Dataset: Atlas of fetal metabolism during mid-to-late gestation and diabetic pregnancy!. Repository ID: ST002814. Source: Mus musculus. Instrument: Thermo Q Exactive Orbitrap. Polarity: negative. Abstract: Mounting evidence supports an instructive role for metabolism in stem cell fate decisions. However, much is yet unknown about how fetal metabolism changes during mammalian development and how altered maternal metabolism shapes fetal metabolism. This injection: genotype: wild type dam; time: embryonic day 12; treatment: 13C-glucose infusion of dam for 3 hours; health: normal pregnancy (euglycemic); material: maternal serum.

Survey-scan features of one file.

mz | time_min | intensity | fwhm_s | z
239.0163 | 5.53 | 2.7e4 | 37 | -
116.0376 | 5.53 | 2.5e4 | 25 | -
163.0525 | 5.53 | 2.3e4 | 28 | -
510.0429 | 5.53 | 2.3e4 | 28 | -
865.1138 | 5.53 | 2.1e4 | 15 | -
107.9325 | 5.53 | 1.9e4 | 91 | -
199.0479 | 5.58 | 3.3e5 | 28 | -
199.0509 | 5.58 | 1.2e5 | 34 | -
399.1612 | 5.58 | 1.0e5 | 15 | -
643.0890 | 5.58 | 1.0e5 | 34 | -
302.0138 | 5.58 | 1.0e5 | 40 | -
182.9711 | 5.58 | 9.9e4 | 297 | -
199.0105 | 5.58 | 9.2e4 | 43 | -
194.0286 | 5.58 | 7.6e4 | 34 | -
632.1485 | 5.58 | 4.6e4 | 37 | -
398.0525 | 5.58 | 4.2e4 | 12 | -
116.0830 | 5.58 | 4.0e4 | 25 | -
363.0721 | 5.58 | 2.8e4 | 12 | -
163.0816 | 5.58 | 2.6e4 | 31 | -
859.1035 | 5.58 | 2.4e4 | 22 | -
659.0609 | 5.58 | 2.4e4 | 22 | -
113.0592 | 5.58 | 2.2e4 | 66 | -
276.1076 | 5.58 | 2.1e4 | 18 | -
210.0792 | 5.58 | 2.1e4 | 63 | -
129.0016 | 5.58 | 2.0e4 | 22 | -
569.1620 | 5.58 | 2.0e4 | 34 | -
129.0333 | 5.58 | 1.8e4 | 22 | -
110.0231 | 5.58 | 1.7e4 | 75 | -
130.0210 | 5.63 | 1.4e5 | 34 | -
443.0445 | 5.63 | 9.7e4 | 34 | -
99.0070 | 5.63 | 5.2e4 | 34 | -
353.0392 | 5.63 | 5.0e4 | 15 | -
411.1273 | 5.63 | 4.7e4 | 43 | -
199.0785 | 5.63 | 4.1e4 | 18 | -
373.0999 | 5.63 | 3.9e4 | 21 | -
254.9940 | 5.63 | 3.9e4 | 40 | -
191.0488 | 5.63 | 3.6e4 | 18 | -
441.0813 | 5.63 | 3.4e4 | 43 | -
390.0786 | 5.63 | 3.1e4 | 37 | -
297.0134 | 5.63 | 3.1e4 | 37 | -
465.0868 | 5.63 | 2.9e4 | 22 | -
603.0128 | 5.63 | 2.9e4 | 12 | -
458.9643 | 5.63 | 2.4e4 | 22 | -
451.0910 | 5.63 | 2.2e4 | 15 | -
197.0382 | 5.63 | 2.2e4 | 31 | -
191.0885 | 5.63 | 2.2e4 | 28 | -
267.0500 | 5.63 | 2.0e4 | 25 | -
109.0043 | 5.63 | 2.0e4 | 21 | -
496.1239 | 5.63 | 1.8e4 | 12 | -
297.1517 | 5.63 | 1.7e4 | 50 | -
226.9527 | 5.63 | 1.4e4 | 57 | -
188.0995 | 5.63 | 1.2e4 | 18 | -
171.0647 | 5.68 | 2.9e5 | 37 | 1
128.0700 | 5.68 | 1.5e5 | 25 | -
380.9870 | 5.68 | 1.4e5 | 25 | -
433.1208 | 5.68 | 1.1e5 | 22 | -
420.1258 | 5.68 | 9.5e4 | 25 | 1
182.9543 | 5.68 | 9.3e4 | 139 | -
96.9756 | 5.68 | 8.4e4 | 277 | -
277.0236 | 5.68 | 7.3e4 | 25 | -
215.0546 | 5.68 | 6.9e4 | 37 | -
388.0796 | 5.68 | 6.4e4 | 28 | -
379.0994 | 5.68 | 6.1e4 | 22 | -
236.9921 | 5.68 | 5.0e4 | 46 | -
373.0517 | 5.68 | 4.6e4 | 25 | -
116.0563 | 5.68 | 4.3e4 | 22 | -
131.0244 | 5.68 | 4.1e4 | 28 | -
233.0767 | 5.68 | 3.7e4 | 31 | -
381.0801 | 5.68 | 3.6e4 | 18 | -
191.0091 | 5.68 | 3.1e4 | 25 | -
296.0796 | 5.68 | 2.9e4 | 28 | -
435.0874 | 5.68 | 2.6e4 | 28 | -
349.0889 | 5.68 | 2.4e4 | 12 | -
172.9968 | 5.68 | 1.8e4 | 25 | -
250.1437 | 5.68 | 1.7e4 | 63 | -
197.0803 | 5.68 | 1.6e4 | 40 | -
137.9389 | 5.68 | 1.5e4 | 54 | -
152.9941 | 5.73 | 3.0e5 | 28 | -
294.9921 | 5.73 | 2.6e5 | 25 | -
173.0551 | 5.73 | 1.4e5 | 34 | 1
372.9692 | 5.73 | 1.2e5 | 22 | -
450.9782 | 5.73 | 1.2e5 | 19 | 1
182.9876 | 5.73 | 1.1e5 | 28 | -
293.9959 | 5.73 | 6.6e4 | 25 | -
343.0517 | 5.73 | 5.8e4 | 19 | -
261.0111 | 5.73 | 5.4e4 | 22 | -
127.0748 | 5.73 | 4.1e4 | 49 | -
379.9907 | 5.73 | 3.6e4 | 28 | -
371.9728 | 5.73 | 3.5e4 | 19 | -
422.1417 | 5.73 | 2.3e4 | 46 | -
111.0071 | 5.73 | 2.3e4 | 91 | -
94.9912 | 5.73 | 2.3e4 | 28 | -
286.9903 | 5.73 | 2.3e4 | 25 | -
514.0964 | 5.73 | 2.2e4 | 22 | -
185.0418 | 5.73 | 2.2e4 | 34 | -
324.9918 | 5.73 | 2.2e4 | 25 | -
326.9823 | 5.73 | 2.2e4 | 13 | -
329.0866 | 5.73 | 1.7e4 | 22 | -
168.0568 | 5.73 | 1.6e4 | 66 | -
187.0959 | 5.79 | 1.1e5 | 31 | -
184.0599 | 5.79 | 7.0e4 | 158 | -
165.0752 | 5.79 | 5.4e4 | 28 | -
214.0205 | 5.79 | 4.3e4 | 16 | -
480.1378 | 5.79 | 4.1e4 | 28 | -
265.0430 | 5.79 | 3.5e4 | 22 | -
182.9965 | 5.79 | 3.2e4 | 53 | -
152.0216 | 5.79 | 2.8e4 | 22 | -
131.0697 | 5.79 | 2.6e4 | 116 | -
151.0440 | 5.79 | 2.6e4 | 16 | -
181.0350 | 5.79 | 2.5e4 | 16 | -
223.0267 | 5.79 | 2.4e4 | 43 | -
254.0142 | 5.79 | 2.3e4 | 25 | -
364.9834 | 5.79 | 2.2e4 | 12 | -
233.1017 | 5.79 | 2.1e4 | 51 | -
395.0943 | 5.79 | 2.0e4 | 13 | -
432.1052 | 5.79 | 2.0e4 | 18 | -
305.0279 | 5.79 | 1.9e4 | 13 | -
306.0566 | 5.79 | 1.9e4 | 13 | -
168.0763 | 5.84 | 1.7e5 | 25 | 1
206.0453 | 5.84 | 8.5e4 | 54 | -
192.0863 | 5.84 | 7.3e4 | 25 | -
250.0355 | 5.84 | 6.3e4 | 57 | -
258.9199 | 5.84 | 5.4e4 | 69 | -
239.5654 | 5.84 | 4.0e4 | 25 | -
217.0704 | 5.84 | 3.7e4 | 41 | -
235.9523 | 5.84 | 3.0e4 | 25 | -
389.1562 | 5.84 | 2.6e4 | 16 | -
377.1405 | 5.84 | 2.2e4 | 22 | -
362.1125 | 5.84 | 1.9e4 | 19 | -
212.9998 | 5.84 | 1.8e4 | 12 | -
253.0181 | 5.84 | 1.1e4 | 16 | -
105.0177 | 5.89 | 3.0e5 | 25 | 1
182.8970 | 5.89 | 7.4e4 | 32 | -
249.0063 | 5.89 | 5.7e4 | 25 | -
276.9305 | 5.89 | 4.4e4 | 54 | -
331.0897 | 5.89 | 4.3e4 | 16 | -
353.0727 | 5.89 | 3.1e4 | 31 | -
298.9122 | 5.89 | 3.0e4 | 48 | -
188.9379 | 5.89 | 2.4e4 | 48 | -
108.0278 | 5.89 | 2.4e4 | 22 | -
283.0781 | 5.89 | 2.3e4 | 19 | -
139.0054 | 5.89 | 2.2e4 | 94 | -
192.0496 | 5.89 | 2.1e4 | 25 | -
406.9005 | 5.89 | 1.9e4 | 41 | -
401.1660 | 5.89 | 1.8e4 | 19 | -
164.9536 | 5.89 | 1.7e4 | 69 | -
290.0279 | 5.89 | 1.7e4 | 38 | -
411.0878 | 5.89 | 1.6e4 | 35 | -
197.9563 | 5.89 | 1.6e4 | 44 | -
152.0007 | 5.89 | 1.5e4 | 19 | -
784.1461 | 5.89 | 1.4e4 | 16 | -
260.1281 | 5.89 | 1.1e4 | 38 | -
187.1073 | 5.94 | 2.3e5 | 25 | -
217.1067 | 5.94 | 8.8e4 | 25 | -
464.1514 | 5.94 | 2.5e4 | 16 | -
869.9091 | 5.94 | 2.4e4 | 32 | -
171.0761 | 5.94 | 2.2e4 | 59 | -
209.0891 | 5.94 | 1.9e4 | 16 | -
182.9423 | 5.94 | 1.8e4 | 38 | -
302.0538 | 5.94 | 1.6e4 | 16 | -
257.9235 | 5.94 | 1.6e4 | 44 | -
165.9962 | 5.94 | 1.5e4 | 44 | -
138.9399 | 5.94 | 1.4e4 | 41 | -
155.1062 | 5.94 | 1.3e4 | 51 | -
155.0698 | 5.94 | 1.2e4 | 35 | -
335.1446 | 6.00 | 7.5e4 | 22 | 1
342.1325 | 6.00 | 5.5e4 | 25 | -
966.9002 | 6.00 | 3.8e4 | 32 | -
336.8970 | 6.00 | 3.8e4 | 63 | -
869.8091 | 6.00 | 3.7e4 | 35 | -
182.9463 | 6.00 | 3.1e4 | 32 | -
179.0336 | 6.00 | 2.8e4 | 35 | -
320.0882 | 6.00 | 2.6e4 | 22 | -
132.0649 | 6.00 | 2.4e4 | 41 | -
114.0002 | 6.00 | 2.2e4 | 22 | -
414.1367 | 6.00 | 1.9e4 | 13 | -
200.0219 | 6.00 | 1.8e4 | 22 | -
267.1177 | 6.00 | 1.7e4 | 16 | -
114.0411 | 6.00 | 1.7e4 | 13 | -
247.0812 | 6.00 | 1.7e4 | 41 | -
215.1023 | 6.00 | 1.5e4 | 13 | -
240.1422 | 6.00 | 1.4e4 | 47 | -
369.1761 | 6.00 | 1.4e4 | 29 | -
169.0004 | 6.00 | 1.3e4 | 16 | -
264.1078 | 6.05 | 1.6e5 | 25 | 1
202.0471 | 6.05 | 1.5e5 | 25 | 1
305.0101 | 6.05 | 9.9e4 | 28 | -
391.1529 | 6.05 | 9.4e4 | 25 | 1
153.0264 | 6.05 | 9.0e4 | 28 | -
140.0701 | 6.05 | 7.0e4 | 139 | -
966.4552 | 6.05 | 6.5e4 | 29 | -
300.0381 | 6.05 | 5.9e4 | 51 | -
383.1209 | 6.05 | 5.7e4 | 16 | -
966.7886 | 6.05 | 5.1e4 | 32 | -
263.0987 | 6.05 | 4.7e4 | 22 | -
215.0912 | 6.05 | 4.0e4 | 44 | -
242.0397 | 6.05 | 3.8e4 | 25 | -
270.1279 | 6.05 | 3.7e4 | 25 | -
334.1006 | 6.05 | 3.7e4 | 19 | -
312.1189 | 6.05 | 3.3e4 | 19 | -
